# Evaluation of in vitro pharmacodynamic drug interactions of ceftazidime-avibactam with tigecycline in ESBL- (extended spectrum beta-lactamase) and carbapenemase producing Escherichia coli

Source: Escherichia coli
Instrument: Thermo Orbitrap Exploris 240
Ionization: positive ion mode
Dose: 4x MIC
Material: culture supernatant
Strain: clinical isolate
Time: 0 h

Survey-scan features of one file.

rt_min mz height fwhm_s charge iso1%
5.47 87.0996 1.0e7 6 1 2
5.49 415.2545 2.5e7 16 1 20
5.49 543.3490 1.4e7 8 1 24
5.51 166.0860 2.5e7 8 - -
5.52 118.0860 9.2e7 5 - -
5.58 226.1546 1.6e8 11 1 12
5.61 249.1263 7.0e7 7 1 10
5.63 116.0704 2.1e7 25 - -
5.64 295.1646 1.4e8 7 1 15
5.67 118.0860 1.9e8 5 - -
5.67 86.0962 3.5e7 5 - -
5.69 166.0860 2.1e7 9 - -
5.69 122.0809 1.2e7 9 - -
5.70 132.1016 8.3e7 4 1 7
5.74 118.0860 2.2e8 6 1 5
5.74 254.1607 6.8e7 8 1 11
5.74 371.2396 3.6e7 8 1 16
5.74 235.1649 1.8e7 17 1 11
5.77 86.0962 2.8e7 6 - -
5.78 188.0703 2.3e7 4 1 11
5.80 332.2175 1.6e7 9 1 15
5.80 205.0969 1.3e7 8 - -
5.83 188.0703 2.2e7 5 1 12
5.83 215.1439 8.6e6 8 1 11
5.84 532.3331 1.1e7 6 1 25
5.86 215.1386 1.2e9 9 1 11
5.86 70.0649 1.1e7 12 1 5
5.87 122.0809 1.1e7 11 - -
5.89 70.0648 9.0e6 5 1 6
5.94 281.1490 8.8e7 6 1 13
5.95 146.1173 9.2e6 5 1 9
5.98 564.3051 2.2e7 12 1 25
6.01 86.0962 1.8e7 9 - -
6.03 247.1107 3.6e8 7 1 10
6.04 350.1738 1.1e8 7 1 13
6.04 596.2771 3.2e7 6 1 27
6.06 104.0527 2.5e7 6 - -
6.07 388.1298 8.9e6 9 1 14
6.07 552.2510 8.5e6 5 1 24
6.09 306.1477 1.9e7 7 1 15
6.09 498.3026 9.7e6 7 1 21
6.11 150.0580 3.2e8 12 1 5
6.11 133.0315 6.1e7 9 1 5
6.11 104.0527 2.8e7 7 1 5
6.11 156.0719 9.6e6 8 - -
6.11 635.3419 8.4e6 8 1 29
6.14 286.1756 3.3e8 7 1 14
6.14 324.1315 1.1e7 7 1 13
6.15 571.3439 3.5e7 5 1 32
6.15 489.2367 9.9e6 21 1 25
6.20 116.0704 2.4e7 16 - -
6.20 166.0860 1.6e7 6 - -
6.21 86.0962 1.8e7 8 - -
6.23 203.1387 1.3e8 10 1 9
6.23 295.1760 1.3e7 20 1 15
6.26 374.2281 2.0e7 6 1 18
6.26 122.0809 1.2e7 63 - -
6.28 226.1547 6.6e7 10 1 11
6.29 116.0704 2.6e7 5 - -
6.31 118.0861 1.9e7 7 - -
6.32 115.0864 1.6e7 4 - -
6.35 279.1335 1.6e7 20 1 14
6.37 360.2124 1.6e8 6 1 16
6.37 237.1230 1.1e8 6 1 13
6.37 166.0860 2.5e7 8 - -
6.37 286.2121 1.3e7 7 1 13
6.37 342.2019 1.1e7 6 1 20
6.42 118.0860 3.6e7 7 - -
6.42 72.0806 2.1e7 8 - -
6.43 233.1492 3.0e8 11 1 11
6.45 115.0864 4.3e7 11 1 6
6.45 146.0922 1.3e7 6 1 5
6.46 132.1017 3.5e7 6 - -
6.48 118.0860 6.1e7 6 - -
6.48 115.0864 4.5e7 4 1 6
6.48 392.1846 9.3e6 6 1 17
6.51 72.0806 7.1e7 6 1 5
6.51 203.1388 5.5e7 7 - -
6.51 132.1018 2.8e7 5 - -
6.51 320.1964 8.7e6 7 1 16
6.51 316.1862 7.9e6 30 - -
6.52 86.0962 1.7e7 10 - -
6.56 118.0860 1.9e8 3 - -
6.56 72.0806 1.1e8 5 - -
6.56 267.1336 3.5e7 8 1 12
6.56 394.1968 1.4e7 6 1 23
6.56 440.2498 1.2e7 7 1 26
6.57 101.0595 1.6e7 3 - -
6.57 314.2183 8.7e6 19 1 15
6.59 100.0755 2.0e7 4 - -
6.59 166.0860 1.2e7 9 - -
6.63 118.0860 4.4e8 7 1 6
6.63 72.0806 1.5e8 7 1 5
6.63 101.0595 5.4e7 5 1 5
6.63 100.0755 2.9e7 5 1 6
6.63 304.1862 2.3e7 7 1 15
6.65 116.0704 1.1e8 4 - -
6.65 286.1757 8.4e6 9 1 15
6.66 72.0806 1.9e8 6 1 0
6.66 295.1759 1.5e7 8 1 17
6.68 358.1967 2.3e7 6 1 15
6.70 118.0860 3.5e8 4 1 6
6.70 72.0806 1.9e8 4 1 0
6.70 130.0860 8.2e6 8 1 6
6.70 73.0839 8.1e6 7 - -
6.71 70.0649 4.7e7 7 1 3
6.71 86.0962 9.6e6 7 - -
6.73 118.0859 3.7e8 7 1 6
6.74 72.0806 1.6e8 5 - -
6.80 116.0703 1.4e9 4 1 5
6.82 497.2710 2.2e7 11 - -
6.83 70.0650 2.0e8 6 1 4
6.85 70.0650 1.9e8 4 1 4
6.87 343.1971 2.1e7 7 1 17
6.87 116.0677 1.3e7 11 1 5
6.88 117.0736 8.8e7 13 1 2
6.90 360.2123 2.0e8 6 1 16
6.90 281.1491 6.3e7 6 1 14
6.90 719.4170 1.8e7 4 1 37
6.90 424.2073 9.5e6 5 1 23
6.91 70.0649 2.0e8 8 1 4
6.91 382.1943 1.6e7 6 1 17
6.91 121.0871 8.0e6 15 - -
6.93 116.0703 1.5e9 8 - -
6.96 358.1967 1.4e8 5 1 16
6.96 158.0921 1.9e7 7 1 7
6.96 86.0962 1.2e7 15 - -
6.97 116.0703 1.2e9 6 1 5
6.97 233.1492 5.5e7 6 1 10
6.97 279.1370 9.8e6 10 - -
6.99 70.0649 1.0e8 5 - -
6.99 387.2233 9.4e6 17 1 20
7.00 72.0806 2.0e7 6 - -
7.02 162.1122 1.1e8 6 1 7
7.03 86.0963 1.3e7 6 - -
7.05 223.1074 1.3e7 6 1 12
7.05 166.0860 1.3e7 13 - -
7.08 228.1452 3.3e7 7 1 10
7.10 118.0860 3.1e7 10 - -
7.10 72.0806 1.8e7 10 - -
7.10 424.2073 1.7e7 5 1 20
7.14 221.0951 3.1e7 6 1 8
7.14 300.2024 1.1e7 5 1 16
7.16 213.1231 4.9e7 20 - -
7.16 399.2344 8.6e6 6 1 15
7.17 189.1230 9.9e7 4 - -
7.19 116.0704 1.8e8 10 - -
7.19 441.2337 2.2e7 8 1 23
7.20 320.1711 6.6e7 7 1 14
7.24 279.1334 4.2e8 7 1 15
7.24 219.1336 2.8e8 5 1 9
7.24 344.1811 1.1e7 6 1 14
7.25 233.1492 6.9e7 5 1 9
7.27 122.0809 1.4e7 20 - -
7.27 166.0860 1.3e7 15 - -
7.28 86.0962 3.8e7 5 1 5
7.28 192.0864 1.9e7 7 1 7
7.31 189.1231 2.1e8 6 1 0
7.31 219.1336 2.0e8 6 - -
7.31 414.2342 6.7e7 6 1 18
7.31 190.1265 1.7e7 6 1 4
7.31 436.2161 1.5e7 6 1 20
7.31 173.1282 9.6e6 11 1 8
7.33 382.2444 7.0e7 6 1 18
7.33 150.0581 1.1e7 7 - -
7.35 116.0704 1.2e8 5 - -
7.35 221.0951 5.7e7 4 1 8
7.35 239.1136 2.8e7 7 1 13
7.38 116.0704 1.6e8 15 - -
7.38 243.1336 9.4e7 6 1 11
7.38 261.1441 6.8e7 6 1 12
7.39 253.1180 3.5e7 5 1 13
7.41 382.1968 2.7e7 6 1 20
7.41 300.2026 1.1e7 6 1 16
7.42 213.1231 5.1e7 12 1 10
7.45 290.1706 2.6e7 5 1 12
7.45 72.0806 1.8e7 6 - -
7.45 201.1231 8.3e6 7 1 11
7.47 270.1557 6.9e7 5 1 11
7.47 328.1265 5.2e7 4 1 12
7.47 469.2551 1.0e7 6 1 28
7.48 257.0895 1.6e7 4 1 10
7.50 292.1650 6.5e7 5 1 15
7.50 200.1391 4.5e7 6 1 9
7.50 551.1271 9.5e6 4 - -
7.50 295.0452 8.8e6 5 1 10
7.53 182.0809 8.0e7 11 1 0
7.53 165.0544 1.8e7 11 1 9
7.53 295.1283 1.7e7 5 1 17
7.53 183.0843 8.2e6 10 - -
7.56 344.1811 2.4e7 6 1 15
7.56 257.9926 1.1e7 6 1 10
7.62 261.1441 6.4e7 5 1 11
7.64 116.0704 7.7e7 4 - -
7.64 253.1180 1.3e7 6 1 13
7.64 86.0962 1.1e7 5 - -
7.64 435.2708 8.4e6 6 1 21
7.65 122.0809 1.4e7 8 - -
7.67 189.1231 2.7e7 6 1 8
7.68 116.0704 8.0e7 6 - -
7.68 279.1334 1.2e7 6 1 14
7.71 251.1057 5.5e7 5 1 9
7.73 118.0860 1.4e7 15 - -
7.73 72.0806 8.0e6 6 - -
7.74 116.0704 8.2e7 6 - -
7.74 122.0809 1.5e7 13 - -
7.78 214.1295 6.5e7 5 1 8
7.78 219.1336 6.5e7 7 1 9
7.81 258.1556 6.5e7 5 1 9
7.81 221.0951 1.2e7 5 1 8
7.84 116.0704 7.8e7 11 - -
7.84 414.2341 1.1e7 6 1 18
7.85 251.1056 4.7e7 5 1 8
7.85 270.1556 4.3e7 5 1 11
7.87 213.1231 1.4e7 15 1 10
7.87 166.0860 9.6e6 8 - -
7.91 360.2124 3.9e7 5 1 16
7.91 401.2865 2.7e7 9 1 17
7.93 189.1231 2.7e7 6 1 8
7.93 86.0962 9.4e6 25 - -
7.94 187.1074 1.1e8 5 - -
7.94 122.0809 1.4e7 7 - -
7.97 373.2804 1.2e7 8 1 21
7.99 175.1075 2.0e7 4 1 7
8.00 187.1074 5.9e8 4 1 9
8.00 118.0860 1.2e7 15 - -
8.02 261.1441 4.1e7 12 1 11
8.05 116.0705 4.6e7 6 - -
8.07 358.1968 1.3e7 8 1 17
8.10 219.1336 6.3e7 8 1 9
8.13 192.0864 2.7e7 8 1 7
8.16 116.0703 4.5e7 9 - -
8.16 249.0900 2.2e7 4 1 9
8.16 132.1017 1.3e7 10 - -
8.17 279.1369 1.6e7 8 1 11
8.17 243.1336 1.0e7 10 1 11
8.17 251.1057 9.1e6 5 1 10
8.17 186.1235 8.9e6 6 1 9
8.19 189.1231 2.1e7 4 1 8
8.24 80.9477 1.2e7 4 - -
8.28 430.9133 2.3e7 7 1 7
8.28 362.9259 1.6e7 7 1 6
8.28 498.9005 1.5e7 7 1 8
8.28 420.8845 1.2e7 8 1 6
8.28 566.8877 1.1e7 7 1 10
8.28 80.9477 9.9e6 4 - -
8.28 488.8717 9.0e6 7 1 7
8.30 226.9512 8.8e7 7 1 3
8.30 90.9765 3.3e7 8 1 1
8.30 158.9638 2.4e7 7 1 2
8.30 80.9476 1.0e7 5 - -
8.34 216.9224 2.7e7 13 1 2
8.34 122.0809 9.0e6 9 - -
8.36 116.0704 3.5e7 10 - -
8.36 80.9477 2.3e7 7 - -
8.37 82.9447 8.4e6 7 - -
8.45 116.0704 4.1e7 9 - -
8.45 80.9477 2.2e7 7 - -
8.54 357.2129 7.9e6 7 1 17
8.58 116.0704 4.7e7 11 - -
8.58 243.1337 9.0e6 9 1 13
8.62 219.1337 3.9e7 6 1 9
8.62 267.1085 9.9e6 9 1 12
8.65 132.1017 1.6e7 30 - -
8.65 122.0810 1.5e7 11 - -
8.67 187.1075 5.3e7 6 1 0
8.70 291.1423 8.8e6 15 1 13
8.71 261.1442 3.6e7 10 1 11
8.73 166.0860 8.1e6 22 - -
8.76 269.1604 2.3e8 11 1 12
8.76 175.1075 9.7e6 8 - -
8.81 219.1336 4.2e7 7 1 9
8.81 90.0548 2.4e7 4 - -
8.82 132.0653 2.1e7 7 1 6
8.84 344.1810 4.9e7 4 1 16
8.84 122.0809 1.8e7 7 - -
8.84 366.2131 1.0e7 12 1 19
8.85 247.1285 2.2e7 7 1 11
8.88 244.1401 4.8e7 7 1 9
8.90 205.1180 3.9e7 6 1 7
8.90 132.0765 1.1e7 9 1 5
8.92 90.0548 7.3e7 5 1 3
8.93 122.0808 3.1e8 4 1 1
8.95 90.0548 7.5e7 6 1 3
8.95 104.0704 4.0e7 4 - -
8.98 122.0777 1.2e7 4 - -
9.02 261.1441 1.7e8 9 1 10
9.02 359.2647 1.4e8 11 1 18
9.02 123.0841 7.8e7 7 1 1
9.02 283.1258 1.6e7 10 1 12
9.02 381.2467 8.7e6 7 1 17
9.02 74.0599 8.0e6 6 - -
9.04 122.0808 1.8e9 3 1 4
9.04 104.0704 1.4e8 9 1 4
9.05 122.0809 1.8e9 10 1 4
9.10 120.0654 8.7e7 5 1 4
9.10 315.1658 7.9e6 13 1 17
9.12 123.0841 5.0e7 4 - -
9.12 74.0599 2.3e7 7 1 4
9.12 102.0548 1.7e7 6 1 5
9.12 247.1285 1.4e7 6 1 10
9.13 217.1180 1.2e8 6 1 9
9.15 120.0654 8.8e7 6 1 4
9.16 123.0842 3.2e7 7 - -
9.18 90.0548 1.3e7 8 - -
9.21 261.1441 1.4e8 6 1 11
9.21 132.0653 1.1e7 6 1 5
9.22 265.1213 2.9e7 14 1 10
9.24 74.0598 8.4e6 7 - -
9.29 230.1132 9.3e6 7 1 11
9.30 122.0809 2.3e8 13 - -
9.30 116.0704 3.8e7 5 - -
9.35 122.0809 1.9e8 4 - -
9.35 116.0704 4.4e7 9 - -
9.35 366.2131 3.1e7 8 1 16
9.37 229.1180 1.7e7 6 1 11
9.37 366.1689 1.6e7 16 1 15
9.37 247.1286 9.6e6 6 1 11
9.38 216.1340 4.5e7 10 1 9
9.41 166.0860 8.6e6 15 - -
9.43 267.1084 3.5e7 10 1 11
9.44 173.0918 4.7e7 8 1 10
9.46 286.1505 6.6e7 8 1 11
9.46 451.2658 1.3e7 10 1 24
9.47 166.0530 3.1e7 13 1 6
9.49 120.0653 1.5e7 13 - -
9.52 357.2492 9.1e6 10 1 17
9.53 229.1180 2.0e7 6 1 10
9.53 247.1285 1.1e7 6 1 9
9.61 227.6546 1.2e7 6 2 35
9.67 279.1004 4.6e7 12 1 10
9.69 263.1056 6.3e7 9 1 10
9.70 116.0704 4.2e7 9 - -
9.72 122.0810 8.4e7 6 - -
9.72 454.3017 4.6e7 10 1 23
9.72 166.0860 8.2e6 8 - -
9.74 205.1180 3.0e7 10 1 8
9.75 258.1444 1.1e8 7 1 10
9.77 287.1168 2.5e7 7 1 12
9.78 116.0704 4.2e7 5 - -
9.78 120.0653 9.2e6 12 - -
9.80 76.0391 1.4e7 8 1 3
9.83 387.2708 1.4e8 8 1 16
9.83 193.1313 2.8e7 6 2 18
9.83 370.2081 1.5e7 9 1 17
9.83 76.0391 1.3e7 9 1 3
9.84 385.2553 7.2e7 8 1 17
9.84 340.1975 1.7e7 9 1 16
9.92 359.2648 1.9e7 11 1 20
9.92 348.1761 1.1e7 12 1 15
9.94 286.1504 8.7e7 8 1 11
9.94 132.1017 1.6e7 96 - -
9.97 371.2396 1.2e7 9 1 18
10.01 258.1097 3.0e7 8 1 8
10.03 122.0809 6.9e7 21 - -
10.03 116.0704 4.2e7 23 - -
10.04 233.1129 1.9e7 10 1 9
10.07 247.1285 2.2e8 10 1 11
10.14 255.1448 7.0e7 7 1 11
10.14 106.0497 2.5e7 4 - -
10.15 133.0605 1.3e7 7 1 5
10.17 203.1024 2.3e7 6 1 8
10.18 357.2490 1.0e8 8 1 17
10.18 106.0497 6.1e7 6 1 3
10.21 106.0497 5.4e7 5 1 3
10.21 60.0442 1.3e7 6 1 3
10.23 269.1604 3.2e8 16 1 12
10.23 244.1289 1.5e7 7 1 12
10.30 311.1232 2.4e7 7 1 15
10.30 166.0860 7.9e6 8 - -
10.34 245.1128 2.5e8 11 1 10
10.34 258.1444 5.4e7 12 1 11
10.37 122.0809 6.1e7 9 - -
10.37 334.1603 9.8e6 8 1 15
10.38 116.0704 3.9e7 4 - -
10.40 398.2029 4.7e7 18 1 17
10.40 340.1974 1.5e7 7 1 17
10.43 322.1868 1.1e8 8 1 15
10.43 116.0704 3.6e7 3 - -
10.44 454.3017 1.1e7 25 1 24
10.49 122.0809 5.2e7 5 - -
10.52 122.0809 5.2e7 11 - -
10.52 116.0704 3.7e7 20 - -
10.54 326.1818 1.2e7 10 1 13
10.55 221.1130 9.7e6 9 1 7
10.66 331.2335 1.6e7 17 1 15
10.69 323.1901 1.5e7 12 1 8
10.74 288.2026 3.2e8 24 1 13
10.74 322.1868 9.9e7 12 - -
10.78 437.2501 2.0e7 13 1 21
10.80 122.0809 5.1e7 4 - -
10.80 166.0860 8.0e6 28 - -
10.83 371.2396 7.4e7 8 1 15
10.83 186.1235 2.8e7 10 2 16
10.85 116.0704 4.0e7 9 - -
10.86 373.2553 3.5e7 6 1 18
10.88 130.0496 4.5e7 3 - -
10.88 84.0442 1.5e7 3 - -
10.94 84.0442 3.4e7 6 1 5
10.95 132.1017 1.1e7 6 - -
